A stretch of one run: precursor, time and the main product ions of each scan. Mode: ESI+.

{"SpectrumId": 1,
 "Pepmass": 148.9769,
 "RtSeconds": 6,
 "mz": [59.9797,73.0476,91.0580,93.0376,93.0702,105.9632,107.0496,107.0855,115.9132,125.9606,131.0486,131.1493,139.0291,148.9763],
 "intensity": [48,60,58,57,55,70,55,100,54,71,72,49,62,93]}

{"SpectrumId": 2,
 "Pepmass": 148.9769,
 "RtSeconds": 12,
 "mz": [53.0391,69.0339,79.0546,90.0910,91.0579,93.0702,107.0858,121.0279,121.1011,131.0488,139.0287,148.9765],
 "intensity": [29,32,34,25,43,100,35,29,28,39,30,38]}

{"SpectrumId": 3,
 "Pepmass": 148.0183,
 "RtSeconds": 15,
 "mz": [84.0813,92.0500,102.0555,120.0443,120.9654,130.0286,130.0863,138.0344],
 "intensity": [44,76,33,81,50,100,45,63]}

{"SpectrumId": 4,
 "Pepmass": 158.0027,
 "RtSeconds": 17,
 "mz": [53.0393,54.9476,55.9351,70.9423,72.9377,78.9975,88.9528,97.0079,106.9921,111.9684,112.0757,125.0024,125.9608,128.9506,129.9787,135.9452,146.9609,153.9557],
 "intensity": [3,4,17,8,3,11,6,41,24,16,3,100,3,11,10,4,12,8]}

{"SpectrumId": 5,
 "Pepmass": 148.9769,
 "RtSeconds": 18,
 "mz": [51.9723,65.0392,69.0703,73.0473,91.0578,93.0702,105.9632,107.9063,121.0286,121.0395,139.0281,148.9771],
 "intensity": [29,31,36,46,47,100,48,37,63,45,45,44]}

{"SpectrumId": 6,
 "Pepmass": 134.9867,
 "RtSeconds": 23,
 "mz": [55.9351,71.9298,72.9377,78.9975,79.0546,89.9403,90.9480,93.0703,97.0079,105.9349,106.9920,107.0491,107.0857,107.9508,108.9584,123.9453,125.0024,125.9610],
 "intensity": [34,3,18,14,5,4,11,3,100,3,6,6,3,5,5,3,27,11]}

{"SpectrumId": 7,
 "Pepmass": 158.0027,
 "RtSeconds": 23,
 "mz": [54.9477,55.9351,70.9424,72.9377,78.9975,88.9528,90.9479,97.0079,106.9921,111.9684,112.0758,125.0025,125.9609,128.9505,129.9787,135.9454,146.9611,153.9556],
 "intensity": [3,17,6,3,9,4,3,38,23,12,2,100,3,9,9,5,11,6]}

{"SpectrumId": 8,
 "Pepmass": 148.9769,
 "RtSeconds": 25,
 "mz": [74.9607,79.0545,84.9603,91.0579,93.0703,121.0283,121.0651,139.0291,148.9763],
 "intensity": [42,50,47,61,100,99,49,60,58]}

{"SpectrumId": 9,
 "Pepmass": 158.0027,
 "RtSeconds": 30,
 "mz": [54.9477,55.9351,70.9424,72.9377,78.9974,88.9527,90.9478,97.0079,106.9921,111.9685,112.0757,125.0024,125.9609,128.9507,129.9788,135.9450,146.9610,153.9556],
 "intensity": [3,16,8,4,11,4,3,41,23,13,3,100,4,7,7,5,13,7]}

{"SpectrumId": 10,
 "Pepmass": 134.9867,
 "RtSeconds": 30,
 "mz": [55.9351,60.9871,71.9299,72.9376,78.9975,89.9403,90.9480,93.0702,97.0079,105.9351,106.9920,107.0492,107.0856,107.9506,108.9584,123.9453,125.0024,125.9609],
 "intensity": [35,3,3,12,12,4,13,4,100,3,7,4,3,5,5,2,24,12]}

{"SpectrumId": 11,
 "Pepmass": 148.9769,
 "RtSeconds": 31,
 "mz": [50.9262,65.0391,84.9599,91.0577,93.0700,103.0545,107.0864,119.0753,121.0287,148.9778],
 "intensity": [33,44,43,74,100,56,42,35,39,47]}

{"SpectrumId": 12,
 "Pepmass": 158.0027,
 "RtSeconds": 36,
 "mz": [53.0392,55.9351,70.9424,72.9377,78.9975,88.9527,88.9686,90.9480,97.0079,106.9921,111.9684,125.0024,125.9609,128.9505,129.9789,135.9449,146.9611,153.9557],
 "intensity": [3,18,6,5,10,4,3,3,37,23,9,100,4,10,7,6,15,8]}

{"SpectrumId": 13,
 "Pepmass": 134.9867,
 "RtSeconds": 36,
 "mz": [55.9351,60.9870,71.9298,72.9377,78.9976,79.0546,89.9402,90.9481,93.0703,97.0079,106.9920,107.0493,107.0857,107.9504,108.9583,123.9455,125.0024,125.9611],
 "intensity": [36,3,4,17,12,3,3,14,3,100,6,5,3,5,5,3,30,12]}

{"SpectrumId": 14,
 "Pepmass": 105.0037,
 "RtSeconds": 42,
 "mz": [68.9827,86.9931,105.0035],
 "intensity": [49,74,100]}

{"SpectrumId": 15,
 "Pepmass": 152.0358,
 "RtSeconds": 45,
 "mz": [69.9834,83.0147,86.9931,87.9937,88.9906,100.0246,101.0253,105.0035,106.0042,107.0010,119.0357,124.0146,128.0192,129.0201,130.0165,133.9989,134.9952,147.0306],
 "intensity": [38,8,14,69,12,10,33,17,100,14,17,22,15,81,8,78,11,25]}

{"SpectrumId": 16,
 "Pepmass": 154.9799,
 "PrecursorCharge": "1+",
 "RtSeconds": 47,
 "mz": [96.9220,117.0280,137.0685,138.0523],
 "intensity": [8,2,13,100]}

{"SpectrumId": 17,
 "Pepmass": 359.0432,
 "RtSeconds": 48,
 "mz": [62.9824,96.9221,106.9506,112.8959,114.8930,132.0030,134.0185,138.0523,146.0186,199.9902,204.0237,232.8958,255.0323,257.0469,269.0479,287.0582,301.0379,359.0426],
 "intensity": [10,21,2,3,3,7,2,2,3,8,6,9,5,3,23,5,7,100]}

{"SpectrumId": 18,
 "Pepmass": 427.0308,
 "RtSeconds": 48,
 "mz": [62.9824,80.9485,96.9221,98.9192,106.9509,112.8958,114.8932,116.8913,199.9901,222.8673,232.8961,240.8386,255.0322,290.7643,323.0189,337.0368,358.8420,381.0244],
 "intensity": [7,5,59,5,5,28,28,3,19,4,25,3,9,6,6,6,7,100]}

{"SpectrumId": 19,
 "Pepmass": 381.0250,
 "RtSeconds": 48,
 "mz": [62.9824,80.9483,112.8957,132.0029,146.0184,171.9953,199.9900,204.0237,226.0046,254.8194,255.0320,269.0477,309.0399,323.0193,335.0176,337.0344,353.0291,381.0243],
 "intensity": [14,9,9,4,1,4,23,1,2,3,11,5,2,9,2,5,2,100]}

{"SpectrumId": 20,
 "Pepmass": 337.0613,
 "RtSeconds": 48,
 "mz": [62.9824,80.9483,82.9454,90.9770,96.9222,132.0030,138.0522,146.0188,175.0451,178.0083,203.0759,204.0237,218.9194,233.0501,268.8645,278.8926,279.0553,337.0612],
 "intensity": [4,26,13,5,3,11,3,4,5,4,6,15,4,3,3,6,10,100]}

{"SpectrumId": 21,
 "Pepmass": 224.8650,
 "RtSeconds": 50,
 "mz": [62.9824,80.9483,96.9221,98.9192,104.9925,116.9923,135.0027,165.0131],
 "intensity": [4,3,13,14,100,16,10,5]}

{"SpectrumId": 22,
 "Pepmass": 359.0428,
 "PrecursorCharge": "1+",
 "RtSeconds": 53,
 "mz": [62.9824,132.0030,134.0189,138.0529,146.0188,160.0344,189.0611,199.9900,204.0238,226.0062,243.0325,255.0318,257.0479,269.0477,287.0581,301.0374,315.0526,359.0426],
 "intensity": [9,7,2,2,3,1,2,10,7,2,2,5,4,25,5,7,2,100]}

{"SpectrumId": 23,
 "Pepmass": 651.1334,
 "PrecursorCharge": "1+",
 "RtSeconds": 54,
 "mz": [62.9824,132.0029,146.0182,182.0419,199.9898,204.0236,226.0056,255.0320,257.0473,257.0734,269.0475,287.0586,301.0379,315.0789,359.0424,651.1318],
 "intensity": [5,4,2,4,6,4,2,4,3,2,16,5,4,77,52,100]}

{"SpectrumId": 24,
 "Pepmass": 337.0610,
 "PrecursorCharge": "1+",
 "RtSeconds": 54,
 "mz": [62.9825,132.0029,138.0524,146.0183,160.0343,164.0287,175.0452,178.0079,203.0761,204.0238,217.0553,221.0502,221.0866,233.0505,247.0654,261.0454,279.0556,337.0608],
 "intensity": [2,11,3,4,2,1,5,3,5,12,2,1,3,3,2,2,9,100]}

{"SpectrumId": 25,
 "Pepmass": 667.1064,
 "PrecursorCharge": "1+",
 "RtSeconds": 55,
 "mz": [182.0418,205.9710,285.0202,303.0307,315.0787,331.0526,353.0353,375.0151,667.1049],
 "intensity": [1,1,2,2,22,6,2,50,100]}

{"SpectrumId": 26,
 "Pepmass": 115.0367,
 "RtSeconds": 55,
 "mz": [70.0657,87.0688,87.0750],
 "intensity": [100,3,7]}

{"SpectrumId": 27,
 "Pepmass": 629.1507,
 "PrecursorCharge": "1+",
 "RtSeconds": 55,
 "mz": [132.0031,138.0523,146.0186,175.0448,178.0083,203.0765,204.0240,217.0552,221.0865,233.0505,247.0658,261.0464,279.0556,315.0789,337.0609,629.1506],
 "intensity": [9,3,4,3,3,6,12,3,2,2,3,2,9,13,100,60]}

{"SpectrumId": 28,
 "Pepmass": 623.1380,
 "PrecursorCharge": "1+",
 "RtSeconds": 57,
 "mz": [56.9655,125.1074,142.0174,164.0224,199.0750,201.0539,217.0851,225.0541,231.0651,243.0647,245.0440,261.0751,269.0438,287.0543,305.0646,331.0486,349.0540,623.1339],
 "intensity": [17,3,3,3,7,2,3,14,2,22,2,7,9,38,19,50,2,100]}

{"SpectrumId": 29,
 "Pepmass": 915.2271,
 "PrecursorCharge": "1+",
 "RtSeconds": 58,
 "mz": [56.9655,125.1072,164.0220,199.0750,201.0540,217.0854,225.0537,231.0647,243.0647,261.0750,269.0436,287.0539,305.0645,331.0490,349.0538,623.1337],
 "intensity": [10,3,2,5,2,3,12,2,15,4,7,24,14,100,3,86]}

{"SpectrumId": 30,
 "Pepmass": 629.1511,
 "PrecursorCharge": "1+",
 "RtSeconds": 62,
 "mz": [132.0029,138.0523,146.0185,175.0448,178.0079,203.0758,204.0239,217.0554,221.0863,233.0503,247.0655,279.0554,315.0786,337.0606,629.1502],
 "intensity": [8,3,3,3,3,6,11,2,2,3,3,8,13,100,61]}

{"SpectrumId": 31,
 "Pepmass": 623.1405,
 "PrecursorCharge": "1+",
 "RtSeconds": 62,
 "mz": [56.9655,72.9602,125.1073,142.0172,144.0329,164.0226,172.0280,199.0749,201.0543,217.0856,225.0541,243.0647,261.0750,269.0437,287.0543,305.0647,331.0477,623.1337],
 "intensity": [21,3,3,3,3,4,2,5,3,3,18,22,7,9,37,20,52,100]}

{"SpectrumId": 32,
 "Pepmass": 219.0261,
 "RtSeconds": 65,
 "mz": [56.0501,56.9655,58.0659,72.0813,86.0605,90.0376,102.0554,118.0324,130.0497,144.1016,146.0267,174.0216,208.9964],
 "intensity": [2,3,5,4,4,11,2,2,9,13,28,100,4]}

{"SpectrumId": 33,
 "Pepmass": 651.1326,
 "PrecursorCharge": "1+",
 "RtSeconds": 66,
 "mz": [62.9823,132.0032,160.0603,182.0421,199.9903,204.0236,255.0320,257.0478,257.0738,269.0477,287.0585,301.0379,315.0790,359.0425,651.1321],
 "intensity": [6,4,2,3,5,5,4,2,3,19,5,5,86,53,100]}

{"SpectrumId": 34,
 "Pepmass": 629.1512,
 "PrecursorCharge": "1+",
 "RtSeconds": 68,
 "mz": [132.0029,138.0523,146.0185,175.0451,178.0082,203.0763,204.0240,217.0550,233.0500,247.0661,279.0553,315.0788,337.0608,629.1501],
 "intensity": [7,3,3,4,3,6,10,2,3,3,8,13,100,58]}

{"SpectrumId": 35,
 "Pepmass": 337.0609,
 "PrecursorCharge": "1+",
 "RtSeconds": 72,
 "mz": [62.9824,132.0029,138.0521,146.0186,160.0343,164.0290,175.0451,178.0084,189.0606,203.0762,204.0240,217.0549,221.0871,233.0504,247.0656,261.0457,279.0558,337.0609],
 "intensity": [3,11,3,5,2,2,4,3,1,6,15,2,2,3,3,2,9,100]}

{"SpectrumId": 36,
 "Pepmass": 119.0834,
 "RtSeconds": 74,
 "mz": [55.0550,56.0583,72.0814,73.0847],
 "intensity": [4,12,30,100]}

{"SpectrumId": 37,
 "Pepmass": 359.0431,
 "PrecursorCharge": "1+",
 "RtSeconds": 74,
 "mz": [62.9824,132.0030,134.0185,138.0521,146.0187,160.0343,175.0454,199.9901,204.0241,226.0048,255.0321,257.0477,269.0478,287.0590,301.0374,315.0057,315.0525,359.0427],
 "intensity": [11,8,2,2,3,2,2,8,7,2,4,4,24,4,6,2,2,100]}

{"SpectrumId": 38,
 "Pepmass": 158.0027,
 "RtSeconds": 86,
 "mz": [55.0186,78.9975,97.0079,106.9921,112.0759,125.0024],
 "intensity": [4,10,42,23,2,100]}

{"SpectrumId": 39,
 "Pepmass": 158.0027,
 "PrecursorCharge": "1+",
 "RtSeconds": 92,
 "mz": [78.9975,97.0079,106.9921,125.0025],
 "intensity": [10,41,22,100]}

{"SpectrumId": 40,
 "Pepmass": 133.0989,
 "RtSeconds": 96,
 "mz": [69.0704,70.0738,86.0968,87.1001],
 "intensity": [4,12,23,100]}

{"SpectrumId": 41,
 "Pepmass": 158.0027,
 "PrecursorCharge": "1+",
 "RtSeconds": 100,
 "mz": [55.9352,78.9975,97.0079,106.9921,112.1122,125.0025,140.0057],
 "intensity": [3,10,40,24,9,100,3]}

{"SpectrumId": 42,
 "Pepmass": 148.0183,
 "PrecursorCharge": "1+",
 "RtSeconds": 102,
 "mz": [74.0242,84.0448,85.0484,97.0077,102.0549,102.0919,120.0557,130.0283,130.0859,131.0524],
 "intensity": [68,95,64,51,100,72,76,53,45,38]}

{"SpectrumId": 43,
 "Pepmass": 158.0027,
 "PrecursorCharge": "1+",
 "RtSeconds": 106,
 "mz": [55.9351,78.9976,97.0079,106.9921,111.9683,112.1121,125.0025,146.9612],
 "intensity": [3,10,40,25,2,5,100,2]}

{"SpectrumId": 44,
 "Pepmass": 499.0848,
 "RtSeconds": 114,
 "mz": [86.0970,107.0580,157.8885,212.9693,222.9543,236.9908,251.9795,255.9504,264.9872,323.9996,367.9902,499.0917],
 "intensity": [4,4,5,6,4,4,5,4,29,18,100,8]}

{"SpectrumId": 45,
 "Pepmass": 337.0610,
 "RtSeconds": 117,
 "mz": [97.0079,116.9662,123.0232,132.0031,139.0180,141.9974,147.0228,163.0174,165.0336,165.0698,191.0491,204.0240,207.0421,233.0595,267.0435,279.0563,311.0340,337.0608],
 "intensity": [5,7,48,5,4,4,11,3,70,4,26,6,5,100,4,4,9,40]}

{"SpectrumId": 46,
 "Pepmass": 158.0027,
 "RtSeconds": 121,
 "mz": [53.0393,55.9350,70.9425,78.9975,97.0079,106.9921,111.9685,112.0759,112.1121,125.0025,146.9607,158.0025],
 "intensity": [3,5,2,10,43,24,3,3,5,100,4,2]}

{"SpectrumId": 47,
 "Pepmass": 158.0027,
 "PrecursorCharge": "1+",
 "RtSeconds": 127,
 "mz": [53.0393,55.9351,78.9975,97.0079,106.9921,111.9684,112.1120,125.0025,128.9502,129.9786,146.9607],
 "intensity": [2,4,11,39,22,3,3,100,2,2,3]}

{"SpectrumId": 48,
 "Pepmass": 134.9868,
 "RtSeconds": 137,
 "mz": [55.9351,60.9875,72.9376,78.9975,79.0546,90.9479,97.0079,106.9921,107.0492,107.0857,107.9506,125.0025,125.9608],
 "intensity": [9,3,4,8,4,3,100,6,6,3,2,29,3]}

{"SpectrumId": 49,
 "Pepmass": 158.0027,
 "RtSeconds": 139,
 "mz": [53.0392,55.9351,70.0656,70.9424,78.9975,95.0495,97.0079,106.9921,111.9684,112.0758,112.1121,125.0024,125.9610,128.9508,129.9788,146.9611],
 "intensity": [3,5,2,4,11,3,44,22,3,5,4,100,2,3,3,3]}

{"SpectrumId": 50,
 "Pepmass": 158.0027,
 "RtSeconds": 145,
 "mz": [53.0393,55.9350,70.9424,78.9975,95.0496,97.0079,106.9921,111.9685,112.0760,112.1121,125.0025,128.9506,129.9787,146.9612,153.9556],
 "intensity": [3,5,2,9,3,42,25,4,3,3,100,3,3,5,2]}

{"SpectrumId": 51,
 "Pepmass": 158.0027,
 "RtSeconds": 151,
 "mz": [53.0393,55.9351,60.0449,70.9423,72.9376,78.9975,88.9525,95.0493,97.0079,106.9921,111.9685,112.0758,112.1119,125.0024,128.9509,129.9787,141.0002,146.9610],
 "intensity": [4,9,3,5,3,11,3,3,39,25,7,6,4,100,2,4,3,5]}

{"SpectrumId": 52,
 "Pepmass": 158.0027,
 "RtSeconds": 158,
 "mz": [53.0392,55.9351,70.9424,72.9377,78.9975,95.0495,97.0079,106.9921,111.9680,112.0758,112.1121,125.0024,128.9507,129.9788,135.9450,141.0001,146.9613,153.9557],
 "intensity": [3,7,3,3,10,3,39,23,3,3,3,100,4,4,2,3,4,3]}

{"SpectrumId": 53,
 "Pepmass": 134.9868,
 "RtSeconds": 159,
 "mz": [55.9351,60.9870,72.9380,78.9975,79.0546,90.9482,93.0701,97.0079,106.9921,107.0495,107.0854,125.0024,125.9609],
 "intensity": [11,2,5,11,3,5,3,100,6,5,3,25,3]}

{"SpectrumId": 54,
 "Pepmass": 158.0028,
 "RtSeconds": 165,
 "mz": [53.0392,55.9351,72.9375,78.9975,97.0079,106.9921,111.9686,112.0759,125.0024,128.9509,129.9784,130.0650,135.9451,146.9612,153.9555],
 "intensity": [2,7,2,9,38,21,3,3,100,3,4,2,2,6,2]}

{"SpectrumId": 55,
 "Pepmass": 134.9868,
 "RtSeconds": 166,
 "mz": [55.9351,60.9872,72.9376,78.9974,79.0547,90.9481,97.0079,106.9919,107.0494,107.0854,125.0024,125.9607],
 "intensity": [13,2,6,10,2,5,100,5,4,2,26,5]}

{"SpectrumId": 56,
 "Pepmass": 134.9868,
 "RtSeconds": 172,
 "mz": [55.9351,72.9378,78.9975,79.0546,90.9480,97.0079,106.9919,107.0492,125.0025,125.9612],
 "intensity": [13,6,11,3,5,100,6,4,28,3]}

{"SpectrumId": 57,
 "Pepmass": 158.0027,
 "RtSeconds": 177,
 "mz": [53.0393,55.9351,70.9424,78.9975,95.0495,97.0079,106.9921,111.9689,112.0756,112.1121,125.0025,128.9507,129.9788,135.9447,146.9613,153.9556],
 "intensity": [3,7,2,10,3,40,24,5,4,3,100,4,3,2,6,4]}

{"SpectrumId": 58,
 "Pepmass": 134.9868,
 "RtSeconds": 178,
 "mz": [55.9351,60.9871,72.9377,78.9975,79.0547,90.9482,93.0703,97.0079,106.9921,107.0492,107.0857,107.9507,125.0025,125.9607],
 "intensity": [13,3,7,12,2,5,2,100,6,4,2,2,29,5]}

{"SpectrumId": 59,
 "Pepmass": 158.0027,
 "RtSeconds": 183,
 "mz": [53.0392,55.9352,70.9424,78.9976,95.0494,97.0079,106.9921,111.9684,112.0757,125.0024,128.9505,129.9788,135.9448,146.9610,153.9556],
 "intensity": [3,8,3,9,3,41,23,4,3,100,3,3,2,6,4]}

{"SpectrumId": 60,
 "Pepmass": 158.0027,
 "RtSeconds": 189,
 "mz": [53.0394,55.9351,70.9425,72.9377,78.9975,95.0495,97.0079,106.9922,111.9686,112.0759,112.1121,125.0025,128.9505,129.9787,135.9449,141.0004,146.9614,153.9555],
 "intensity": [4,8,3,2,9,2,40,27,4,4,3,100,2,3,2,2,4,3]}

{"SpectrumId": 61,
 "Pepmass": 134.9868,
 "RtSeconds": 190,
 "mz": [55.9351,60.9871,72.9376,78.9975,90.9481,97.0079,106.9921,107.0493,125.0025,125.9606],
 "intensity": [14,4,7,12,6,100,6,3,27,4]}

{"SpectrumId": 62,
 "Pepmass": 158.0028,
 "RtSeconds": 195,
 "mz": [53.0394,55.9352,70.9424,72.9377,78.9975,97.0079,106.9921,111.9687,112.0759,112.1123,125.0025,125.9611,128.9505,129.9786,146.9608,153.9557],
 "intensity": [3,8,2,3,10,41,24,4,3,2,100,2,4,3,7,4]}

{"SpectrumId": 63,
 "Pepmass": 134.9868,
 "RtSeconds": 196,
 "mz": [55.9352,60.9872,72.9377,78.9975,90.9483,97.0080,106.9921,107.0496,125.0025,125.9610],
 "intensity": [11,3,5,12,4,100,5,3,27,4]}

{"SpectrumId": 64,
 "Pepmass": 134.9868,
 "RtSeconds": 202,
 "mz": [55.9351,60.9872,72.9377,78.9975,90.9481,97.0079,106.9923,107.0494,107.9506,125.0025,125.9610],
 "intensity": [11,2,6,12,5,100,5,3,2,29,4]}

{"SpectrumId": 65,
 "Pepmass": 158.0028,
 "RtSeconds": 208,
 "mz": [53.0393,55.9351,70.9424,78.9975,97.0079,106.9921,111.9688,112.0756,125.0025,128.9507,129.9789,146.9610,153.9557],
 "intensity": [3,7,3,10,41,25,4,4,100,3,4,4,2]}

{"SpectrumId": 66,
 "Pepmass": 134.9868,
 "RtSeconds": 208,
 "mz": [55.9351,60.9872,72.9377,78.9975,90.9480,97.0079,106.9922,107.0493,107.9504,125.0025,125.9609],
 "intensity": [11,3,5,12,5,100,5,3,2,27,3]}

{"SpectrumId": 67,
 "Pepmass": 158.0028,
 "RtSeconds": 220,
 "mz": [53.0394,55.9351,78.9976,84.0813,95.0495,95.0858,97.0080,106.9922,111.9683,112.0760,125.0025,128.9504,129.9789,146.9612,153.9554,158.0026],
 "intensity": [4,7,10,3,2,2,37,23,4,4,100,3,3,5,3,2]}

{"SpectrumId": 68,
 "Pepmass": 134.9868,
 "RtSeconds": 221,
 "mz": [55.9352,60.9871,72.9378,78.9975,79.0548,90.9480,97.0080,106.9922,108.9583,125.0025,125.9610],
 "intensity": [13,2,8,13,2,5,100,4,2,28,4]}

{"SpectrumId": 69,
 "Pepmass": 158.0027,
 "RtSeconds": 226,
 "mz": [53.0393,55.9352,70.9423,72.9377,78.9975,95.0494,95.0857,97.0079,106.9921,111.9687,112.0761,112.1120,125.0025,128.9508,129.9786,140.9999,146.9611,153.9556],
 "intensity": [3,10,3,2,11,4,2,43,24,4,4,2,100,4,3,2,5,3]}

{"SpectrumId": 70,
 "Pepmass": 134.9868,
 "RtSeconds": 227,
 "mz": [55.9351,60.9873,72.9377,78.9975,90.9479,97.0079,106.9921,107.0493,125.0024,125.9608],
 "intensity": [10,2,5,12,4,100,6,2,29,3]}

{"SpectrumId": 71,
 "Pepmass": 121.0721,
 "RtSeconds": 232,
 "mz": [56.9655,61.0403,79.0548,84.9601,91.0544,93.0703,102.9707,105.0703],
 "intensity": [4,85,3,100,5,16,19,3]}

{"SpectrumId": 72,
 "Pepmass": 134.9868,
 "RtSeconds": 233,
 "mz": [55.9351,60.9871,72.9377,78.9975,90.9480,97.0079,106.9921,107.0495,125.0025,125.9611],
 "intensity": [11,3,5,12,5,100,6,3,28,4]}

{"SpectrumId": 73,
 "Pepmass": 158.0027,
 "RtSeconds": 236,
 "mz": [53.0393,55.9351,70.0656,70.9423,78.9974,90.9479,95.0498,95.0859,97.0079,106.9921,111.9684,112.0757,125.0024,128.9506,129.9785,135.9450,146.9610,153.9558],
 "intensity": [3,9,2,4,11,3,2,2,43,23,3,5,100,5,3,2,5,3]}

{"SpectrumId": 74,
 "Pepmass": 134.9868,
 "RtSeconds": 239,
 "mz": [55.9352,60.9871,72.9378,78.9975,90.9481,97.0079,106.9920,107.0494,125.0025,125.9611],
 "intensity": [12,3,5,13,4,100,5,2,26,5]}

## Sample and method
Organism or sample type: Homo sapiens
Study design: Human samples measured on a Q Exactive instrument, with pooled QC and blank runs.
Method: Q Exactive
Title: data grenoble-08-06-2020-blabla
